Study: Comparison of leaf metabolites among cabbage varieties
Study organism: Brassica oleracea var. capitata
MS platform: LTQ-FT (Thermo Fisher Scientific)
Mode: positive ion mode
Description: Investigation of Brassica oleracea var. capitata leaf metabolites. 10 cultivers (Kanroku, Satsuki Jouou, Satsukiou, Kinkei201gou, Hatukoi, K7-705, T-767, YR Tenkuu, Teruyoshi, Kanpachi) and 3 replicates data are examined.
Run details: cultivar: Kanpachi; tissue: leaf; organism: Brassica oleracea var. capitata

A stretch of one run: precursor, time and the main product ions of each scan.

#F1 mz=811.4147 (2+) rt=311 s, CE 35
666.0847 13%
680.1295 47%
680.8690 8%
722.6571 14%
736.6224 100%
737.4685 20%
788.0811 16%
788.9887 5%
793.2538 10%
801.7278 5%
1065.5927 6%
1164.5581 15%
1165.5315 12%
1221.5701 6%

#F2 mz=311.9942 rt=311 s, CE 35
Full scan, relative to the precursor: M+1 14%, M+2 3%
177.1541 6%
204.0156 21%
206.0948 9%
209.1479 5%
210.1686 7%
211.2175 7%
245.2257 8%
246.0505 60%
247.0481 20%
248.0676 35%
249.1667 4%
269.8556 60%
283.1906 23%
284.0379 100%

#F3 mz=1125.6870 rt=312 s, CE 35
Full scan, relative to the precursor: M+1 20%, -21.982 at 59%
864.5513 2%
865.5282 2%
899.4424 1%
994.9839 1%
995.6753 4%
996.6816 7%
1038.8074 2%
1039.6677 3%
1066.6066 64%
1067.6350 100%
1096.6785 2%
1097.6930 4%
1106.6042 13%
1107.6511 24%

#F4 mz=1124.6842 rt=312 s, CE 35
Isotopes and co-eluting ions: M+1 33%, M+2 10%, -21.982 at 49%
864.6744 2%
898.5131 2%
994.6284 3%
995.5902 7%
1037.7756 2%
1038.6173 3%
1062.7466 2%
1065.6399 42%
1066.6365 100%
1067.6404 1%
1095.6357 2%
1096.7605 3%
1105.6763 9%
1106.6349 27%

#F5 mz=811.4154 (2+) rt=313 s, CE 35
666.1375 15%
680.0476 60%
680.7865 13%
722.7197 18%
736.3083 40%
737.0167 100%
787.9968 12%
788.6389 14%
793.1437 9%
793.9863 6%
1065.5317 10%
1164.4639 16%
1165.5259 16%
1166.6064 8%

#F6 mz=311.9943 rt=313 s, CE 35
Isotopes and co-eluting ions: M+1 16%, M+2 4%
177.0456 6%
203.9880 17%
205.9803 7%
209.1226 3%
210.0661 5%
211.0946 6%
227.0065 3%
246.0320 55%
247.1224 12%
248.0727 29%
249.0345 4%
269.9446 51%
283.0212 9%
284.0096 100%

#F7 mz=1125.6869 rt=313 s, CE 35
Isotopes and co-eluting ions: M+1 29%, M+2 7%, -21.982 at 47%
863.8248 1%
864.6489 2%
865.4563 1%
995.6088 4%
996.6333 7%
1038.6219 3%
1039.6335 4%
1063.7976 2%
1066.6075 65%
1067.6184 100%
1096.5762 2%
1097.6707 4%
1106.6420 14%
1107.6414 25%

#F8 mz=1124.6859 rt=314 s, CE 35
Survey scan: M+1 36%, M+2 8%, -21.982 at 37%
863.5544 2%
864.6525 2%
898.6093 1%
994.5940 8%
995.7236 5%
1037.6639 4%
1038.6532 3%
1065.6984 100%
1066.6536 86%
1067.5981 1%
1095.6691 3%
1096.7209 3%
1105.6528 24%
1106.6624 21%

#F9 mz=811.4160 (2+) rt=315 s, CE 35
665.8163 10%
666.5142 10%
680.0977 74%
681.0994 14%
722.7532 19%
728.0060 10%
736.2752 65%
737.0056 100%
788.6035 19%
1065.5114 9%
1164.5151 19%
1165.5588 17%
1221.6185 9%
1222.5610 9%

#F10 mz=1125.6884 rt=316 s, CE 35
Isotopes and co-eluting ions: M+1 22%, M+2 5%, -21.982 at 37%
864.5402 2%
899.5886 1%
995.6702 7%
996.5881 4%
1038.6862 4%
1039.6427 3%
1062.7296 1%
1066.6274 100%
1067.6155 68%
1096.6836 4%
1097.6447 3%
1106.0698 2%
1106.6979 22%
1107.6709 18%

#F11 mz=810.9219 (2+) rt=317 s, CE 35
666.0436 24%
680.0634 95%
680.9201 10%
722.4061 10%
723.0090 11%
736.3190 100%
736.9687 90%
788.1129 31%
793.2346 12%
994.3701 8%
1065.5535 11%
1164.4932 31%
1165.6456 18%
1221.5737 13%

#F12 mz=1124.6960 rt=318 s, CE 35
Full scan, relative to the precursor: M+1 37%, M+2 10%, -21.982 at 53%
863.4301 2%
864.4447 2%
898.5999 2%
899.5237 2%
994.5765 7%
995.6863 8%
1037.6768 3%
1038.6943 4%
1065.6450 88%
1066.6119 100%
1095.6001 3%
1096.6235 4%
1105.6438 21%
1106.5959 25%

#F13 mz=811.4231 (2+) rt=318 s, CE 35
666.0766 11%
680.1149 48%
681.0304 6%
722.6875 11%
727.6782 4%
736.5881 100%
737.4420 16%
788.1681 15%
793.1921 8%
1065.4685 7%
1164.5096 16%
1165.5647 8%
1221.5946 6%
1222.6331 4%

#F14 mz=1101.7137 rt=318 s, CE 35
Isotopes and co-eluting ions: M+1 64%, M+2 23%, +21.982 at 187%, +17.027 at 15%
339.2667 6%
391.3701 4%
485.2752 15%
486.1796 7%
504.0170 4%
607.3115 10%
647.2737 30%
665.2147 100%
745.2219 3%
891.4189 8%
892.4369 6%
970.5051 7%
1043.3717 19%
1083.5308 26%

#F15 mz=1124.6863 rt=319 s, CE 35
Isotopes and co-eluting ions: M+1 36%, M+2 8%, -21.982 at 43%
863.3943 2%
864.5983 2%
994.6069 7%
995.6064 6%
1037.5831 3%
1038.6163 4%
1061.6873 2%
1065.6803 92%
1066.6324 100%
1067.6260 2%
1095.6199 3%
1096.7036 4%
1105.6996 21%
1106.6650 25%

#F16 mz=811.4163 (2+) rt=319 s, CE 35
666.1196 13%
680.1132 48%
680.9435 8%
722.6265 11%
727.7378 4%
736.6094 100%
737.4919 10%
787.8268 8%
788.5633 12%
793.2050 7%
1065.4984 6%
1164.5347 14%
1165.5588 10%
1221.5825 7%

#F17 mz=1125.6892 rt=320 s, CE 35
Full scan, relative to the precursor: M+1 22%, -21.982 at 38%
864.5568 2%
899.5723 2%
994.7172 1%
995.6293 7%
996.6029 4%
1038.6445 3%
1039.6299 2%
1062.7253 2%
1066.6205 100%
1067.6296 67%
1096.6255 3%
1097.6647 2%
1106.6035 23%
1107.6636 17%

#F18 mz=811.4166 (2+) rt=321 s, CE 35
666.1434 18%
679.8708 35%
680.5468 40%
722.6528 14%
723.5085 6%
736.3410 68%
737.0173 100%
788.1793 26%
788.9893 6%
793.5922 11%
1065.4576 9%
1164.5365 21%
1165.5876 18%
1221.5764 8%

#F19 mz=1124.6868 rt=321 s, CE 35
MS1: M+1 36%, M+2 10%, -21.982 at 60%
863.4272 1%
864.4940 2%
898.5846 1%
994.5447 5%
995.6470 7%
1037.6267 2%
1038.7075 4%
1062.5953 2%
1065.6451 77%
1066.6058 100%
1095.5730 3%
1096.6521 4%
1105.6852 17%
1106.6511 25%

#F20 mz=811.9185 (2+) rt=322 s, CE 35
666.5569 12%
680.3049 50%
681.0742 14%
722.8373 12%
736.8036 100%
737.5219 42%
788.4288 20%
789.0684 10%
793.7486 10%
802.1241 7%
1066.4596 8%
1164.6194 11%
1165.5919 18%
1222.6516 7%

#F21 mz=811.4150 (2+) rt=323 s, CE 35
666.1346 15%
680.1687 48%
680.9240 10%
722.8030 12%
728.1385 7%
736.7213 100%
737.4517 31%
788.4393 24%
793.1888 7%
794.0472 7%
1066.4912 7%
1164.5640 10%
1165.5432 17%
1222.5803 7%

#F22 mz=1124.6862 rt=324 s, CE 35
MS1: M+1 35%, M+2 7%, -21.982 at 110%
863.4712 2%
864.4401 2%
898.6183 2%
994.5120 6%
995.5500 7%
1037.6206 3%
1038.6960 5%
1065.6077 79%
1066.6031 100%
1067.6731 2%
1095.5952 3%
1096.5981 4%
1105.7090 18%
1106.6396 26%

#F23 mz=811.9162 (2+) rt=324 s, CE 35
666.7323 14%
680.2402 30%
680.8911 43%
681.6542 9%
723.0745 10%
723.9705 7%
728.3309 8%
736.7111 47%
737.4456 100%
789.0115 20%
794.2100 14%
1164.5359 8%
1165.5212 16%
1166.5654 19%

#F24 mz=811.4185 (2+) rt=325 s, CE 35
666.2615 8%
666.9245 9%
680.3534 36%
722.7687 11%
728.0756 4%
736.9111 100%
737.9662 7%
788.6614 12%
793.7316 5%
1065.4855 4%
1066.4490 6%
1164.8049 6%
1165.5715 15%
1166.6702 5%

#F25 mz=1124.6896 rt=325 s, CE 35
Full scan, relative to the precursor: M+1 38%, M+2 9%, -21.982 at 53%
863.6046 1%
864.5698 2%
994.5974 3%
995.6256 6%
1037.8353 3%
1038.6909 3%
1062.7047 1%
1065.6792 39%
1066.6533 100%
1067.6589 2%
1095.7173 2%
1096.6923 3%
1105.8358 12%
1106.7080 24%

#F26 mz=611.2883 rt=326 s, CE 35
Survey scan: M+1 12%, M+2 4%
195.1537 12%
196.1974 7%
236.2411 5%
366.2770 11%
369.2195 9%
397.2690 41%
398.2632 88%
399.3281 13%
436.2433 7%
437.2144 12%
448.2917 44%
449.2730 100%
450.3264 15%
578.2737 29%

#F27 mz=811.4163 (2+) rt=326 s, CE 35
666.1461 13%
680.1033 52%
680.9600 10%
722.6411 13%
736.5965 100%
737.4285 16%
788.0766 18%
793.1016 7%
794.0837 5%
801.7031 5%
1065.4341 7%
1164.5330 18%
1165.6106 10%
1221.5544 6%

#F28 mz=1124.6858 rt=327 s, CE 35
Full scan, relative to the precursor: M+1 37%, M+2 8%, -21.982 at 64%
863.5110 3%
864.6323 2%
899.5220 2%
994.6392 6%
995.7112 5%
1037.6541 3%
1038.6545 4%
1065.6165 81%
1066.6172 100%
1067.7114 1%
1095.6115 3%
1096.6422 4%
1105.7748 22%
1106.6855 24%

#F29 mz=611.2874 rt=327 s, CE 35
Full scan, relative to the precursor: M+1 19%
195.1727 14%
196.1353 8%
236.2029 8%
366.2407 11%
369.2189 12%
397.1993 44%
398.2686 87%
399.2792 27%
437.1376 14%
448.1931 45%
449.2012 100%
450.1738 31%
578.3174 25%
579.2741 15%

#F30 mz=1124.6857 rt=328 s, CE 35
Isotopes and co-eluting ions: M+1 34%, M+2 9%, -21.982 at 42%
863.5228 2%
864.3925 2%
994.6465 4%
995.6487 7%
1037.6467 3%
1038.6573 4%
1062.8229 2%
1065.6202 57%
1066.6243 100%
1067.5519 1%
1095.7163 2%
1096.7385 4%
1105.6650 13%
1106.6357 24%

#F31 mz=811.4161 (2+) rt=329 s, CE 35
665.7874 5%
666.5197 7%
680.0607 50%
681.0027 8%
722.6249 11%
736.6182 100%
737.4744 12%
788.1187 17%
793.5887 7%
801.7200 6%
1065.4258 7%
1164.5577 16%
1165.6107 10%
1221.5730 6%

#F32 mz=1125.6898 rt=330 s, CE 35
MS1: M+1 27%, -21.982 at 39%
864.5795 2%
899.6753 2%
995.6395 8%
996.5930 6%
1038.6328 3%
1039.6509 4%
1062.9534 2%
1065.9294 12%
1066.6929 100%
1067.6256 94%
1096.5981 5%
1097.6768 4%
1106.6726 20%
1107.7054 28%

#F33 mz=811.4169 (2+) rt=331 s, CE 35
665.8056 9%
666.5526 13%
680.1121 70%
680.8912 11%
722.6870 19%
727.9537 9%
736.2982 69%
737.0225 100%
788.2064 24%
793.1713 11%
1065.4187 11%
1164.5481 24%
1165.5790 18%
1221.5737 8%

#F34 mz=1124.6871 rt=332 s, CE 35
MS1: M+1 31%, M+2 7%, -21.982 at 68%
863.5032 2%
864.5352 2%
898.6062 2%
994.5629 6%
995.6709 7%
1037.6548 3%
1038.6471 4%
1062.7334 2%
1065.7614 100%
1066.6709 91%
1095.6427 3%
1096.7526 3%
1105.7080 18%
1106.6454 26%

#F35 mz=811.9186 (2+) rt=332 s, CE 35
666.6012 14%
680.2944 52%
681.0989 16%
722.7780 13%
736.8511 100%
737.6684 37%
788.6260 29%
793.6335 9%
802.2263 9%
1066.4668 7%
1164.5686 9%
1165.5674 17%
1166.5671 8%
1222.6069 9%

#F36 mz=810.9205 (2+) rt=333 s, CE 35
666.0806 14%
680.0485 55%
722.3451 10%
723.0566 7%
727.6636 7%
736.5673 100%
737.3814 11%
787.8237 11%
788.5584 11%
793.7021 6%
1065.5029 9%
1164.4618 16%
1165.4945 9%
1221.5928 7%

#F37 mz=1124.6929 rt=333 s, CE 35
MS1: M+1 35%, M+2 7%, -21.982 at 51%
864.4633 2%
898.6722 2%
994.5540 5%
995.5800 7%
1037.7712 2%
1038.7122 3%
1062.8223 2%
1065.6161 62%
1066.6426 100%
1067.6116 2%
1095.6348 2%
1096.6874 3%
1105.6707 13%
1106.6084 24%

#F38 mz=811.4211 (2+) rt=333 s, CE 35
666.0927 13%
680.0857 48%
681.0272 11%
722.7242 12%
736.6616 100%
737.5188 15%
788.1534 18%
793.1337 5%
801.7562 6%
1065.5488 8%
1066.4890 6%
1164.6008 14%
1165.5719 12%
1222.5905 6%

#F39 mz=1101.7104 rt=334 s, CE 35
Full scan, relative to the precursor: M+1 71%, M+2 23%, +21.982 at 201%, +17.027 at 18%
339.3043 7%
485.2445 18%
486.1073 8%
504.1650 5%
514.4017 4%
607.2560 10%
647.2937 28%
665.2629 100%
891.3907 8%
892.4406 6%
970.5721 6%
988.4825 5%
1043.3407 22%
1083.5364 27%

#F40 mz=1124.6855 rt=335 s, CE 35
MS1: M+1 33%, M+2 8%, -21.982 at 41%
863.6128 2%
898.5375 2%
899.4922 2%
994.5842 8%
995.6890 7%
1037.6660 3%
1038.6561 4%
1062.7352 2%
1065.6656 100%
1066.6359 93%
1095.6021 4%
1096.6174 4%
1105.7061 24%
1106.6389 27%

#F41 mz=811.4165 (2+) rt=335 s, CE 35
666.0927 13%
666.8472 4%
680.2993 64%
722.7151 11%
736.6597 100%
737.4857 27%
788.4272 24%
793.3633 7%
794.1237 5%
1066.4756 7%
1164.5505 9%
1165.6436 18%
1221.6707 5%
1222.5348 7%

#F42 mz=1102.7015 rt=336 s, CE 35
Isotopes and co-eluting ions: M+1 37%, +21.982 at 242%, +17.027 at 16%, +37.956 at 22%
485.2503 24%
486.2538 17%
607.2565 9%
647.2150 29%
648.3801 16%
665.2578 100%
666.3099 50%
891.4653 6%
892.3186 10%
893.3827 6%
1043.5854 10%
1044.5110 16%
1083.4802 15%
1084.5155 36%

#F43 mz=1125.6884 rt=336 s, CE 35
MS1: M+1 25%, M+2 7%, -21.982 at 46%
864.4883 1%
900.5867 1%
995.5508 4%
996.7209 7%
1038.7867 3%
1039.6622 4%
1062.9800 1%
1063.6779 2%
1066.5581 65%
1067.6083 100%
1096.5564 2%
1097.6132 4%
1106.6488 13%
1107.7063 28%

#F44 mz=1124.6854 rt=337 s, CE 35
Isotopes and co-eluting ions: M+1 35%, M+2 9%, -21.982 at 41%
863.5336 2%
898.6205 2%
949.7076 1%
994.6954 7%
995.6348 7%
1037.6504 3%
1038.6687 3%
1062.5906 2%
1065.6614 100%
1066.6309 93%
1095.6541 3%
1096.6831 4%
1105.6003 23%
1106.6224 24%

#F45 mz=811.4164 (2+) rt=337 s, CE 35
666.0889 22%
679.8226 39%
680.4985 47%
722.6262 20%
736.3914 100%
737.0440 94%
787.8516 16%
788.5777 23%
793.2897 9%
802.0144 8%
1065.5077 12%
1164.5640 25%
1165.5674 16%
1221.5862 10%

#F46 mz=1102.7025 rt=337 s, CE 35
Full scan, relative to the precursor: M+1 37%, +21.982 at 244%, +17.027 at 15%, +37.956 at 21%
485.4115 20%
486.3166 25%
607.5293 8%
608.4070 9%
633.3303 7%
647.4612 32%
648.3802 25%
665.3208 87%
666.4161 100%
892.4056 9%
893.3623 9%
971.2529 9%
1044.3450 33%
1084.5051 66%

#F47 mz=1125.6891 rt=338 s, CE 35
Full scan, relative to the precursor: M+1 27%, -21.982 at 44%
864.4630 2%
865.5311 2%
900.6207 1%
995.5787 5%
996.5813 7%
1038.4573 2%
1039.6379 4%
1065.9504 9%
1066.6604 57%
1067.5898 100%
1096.7633 2%
1097.7246 4%
1106.6235 14%
1107.6709 30%

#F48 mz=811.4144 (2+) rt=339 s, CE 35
666.0778 12%
680.0716 47%
680.8859 9%
722.7149 14%
727.9865 7%
736.6899 100%
737.5444 17%
788.1941 16%
793.7051 9%
801.9460 6%
1065.5397 7%
1164.5515 12%
1165.5857 11%
1221.6035 6%

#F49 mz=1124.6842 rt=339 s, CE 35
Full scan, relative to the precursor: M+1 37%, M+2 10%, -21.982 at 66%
863.4075 2%
864.5681 2%
899.4988 2%
994.5197 5%
995.5762 6%
1037.7234 2%
1038.6409 3%
1062.8286 2%
1065.6617 63%
1066.6461 100%
1095.7479 3%
1096.7180 3%
1105.6519 15%
1106.6282 25%

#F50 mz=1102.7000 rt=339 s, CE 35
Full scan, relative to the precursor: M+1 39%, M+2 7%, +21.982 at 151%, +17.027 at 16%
339.1125 7%
485.2344 20%
486.2423 19%
607.2355 11%
608.3008 8%
647.2627 25%
648.2612 29%
665.2507 100%
666.3047 70%
892.4073 11%
1043.4177 8%
1044.5256 20%
1083.5083 18%
1084.5127 34%

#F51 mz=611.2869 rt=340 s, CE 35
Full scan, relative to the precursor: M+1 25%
195.0951 12%
196.1267 7%
366.2565 9%
369.2560 11%
397.2764 45%
398.2906 89%
399.2768 24%
436.2989 9%
437.1873 13%
448.2150 44%
449.2524 100%
450.2156 35%
578.3085 22%
579.2675 14%

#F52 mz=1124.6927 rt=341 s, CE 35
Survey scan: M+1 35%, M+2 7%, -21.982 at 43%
863.4136 1%
864.5508 1%
899.6304 1%
949.6610 1%
994.5942 2%
995.5889 7%
1037.5875 1%
1038.6028 3%
1065.6506 31%
1066.6503 100%
1067.5261 3%
1096.7026 4%
1105.8810 11%
1106.6996 23%

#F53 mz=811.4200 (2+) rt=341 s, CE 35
665.9789 7%
666.6166 6%
679.8090 23%
680.5456 31%
722.7485 13%
736.6214 100%
737.4915 12%
787.8559 9%
788.5825 11%
793.2112 7%
1065.4545 7%
1164.5500 16%
1165.5603 11%
1221.5972 6%

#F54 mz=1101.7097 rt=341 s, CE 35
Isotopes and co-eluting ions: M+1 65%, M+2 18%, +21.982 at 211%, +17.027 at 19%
339.1221 4%
391.3372 4%
485.2142 15%
486.1644 8%
504.3028 5%
607.2616 8%
647.3065 25%
665.2343 100%
891.4369 6%
892.4347 6%
970.5607 5%
988.3276 5%
1043.4570 23%
1083.5426 20%

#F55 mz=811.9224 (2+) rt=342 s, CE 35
666.2648 11%
680.2778 38%
681.0325 15%
722.8676 9%
736.9848 100%
737.9944 7%
788.5564 18%
793.6767 7%
802.2024 6%
1066.5452 6%
1164.6704 8%
1165.5665 13%
1166.5537 6%
1222.5941 6%

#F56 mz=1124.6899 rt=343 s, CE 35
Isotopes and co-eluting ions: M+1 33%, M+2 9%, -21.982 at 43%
863.4771 2%
864.5698 2%
898.4396 2%
899.6334 2%
994.6128 6%
995.6199 7%
1037.6440 2%
1038.7186 4%
1065.6128 54%
1066.6298 100%
1095.6184 2%
1096.6747 3%
1105.6689 13%
1106.6294 28%

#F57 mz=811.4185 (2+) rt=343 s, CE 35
666.4407 10%
680.1272 45%
680.9407 17%
722.7648 12%
728.0845 6%
736.7326 100%
737.4977 28%
788.2791 16%
789.0132 8%
793.6763 8%
1066.5352 8%
1164.4967 10%
1165.4988 15%
1166.5323 6%

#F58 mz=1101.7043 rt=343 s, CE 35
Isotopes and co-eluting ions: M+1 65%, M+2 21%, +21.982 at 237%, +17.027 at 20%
339.1829 5%
485.3151 18%
486.2765 6%
504.2765 3%
607.3424 9%
647.2274 29%
665.2322 100%
745.3705 4%
891.3428 6%
892.3976 5%
970.5552 4%
988.4788 4%
1043.3699 16%
1083.5780 24%

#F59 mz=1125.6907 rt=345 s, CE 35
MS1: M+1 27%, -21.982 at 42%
864.5051 3%
899.5060 2%
995.6152 7%
996.5979 7%
1038.6570 3%
1039.7225 4%
1063.6794 2%
1065.9524 16%
1066.6538 100%
1067.6189 94%
1096.6704 4%
1097.7096 4%
1106.6902 24%
1107.6664 24%

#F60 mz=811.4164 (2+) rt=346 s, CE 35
666.1744 14%
679.8596 23%
680.5182 30%
722.7130 14%
736.6518 100%
737.4706 12%
787.8753 10%
788.5565 12%
793.2224 7%
1065.4764 7%
1164.5948 16%
1165.5891 11%
1221.5585 5%
1222.5266 5%
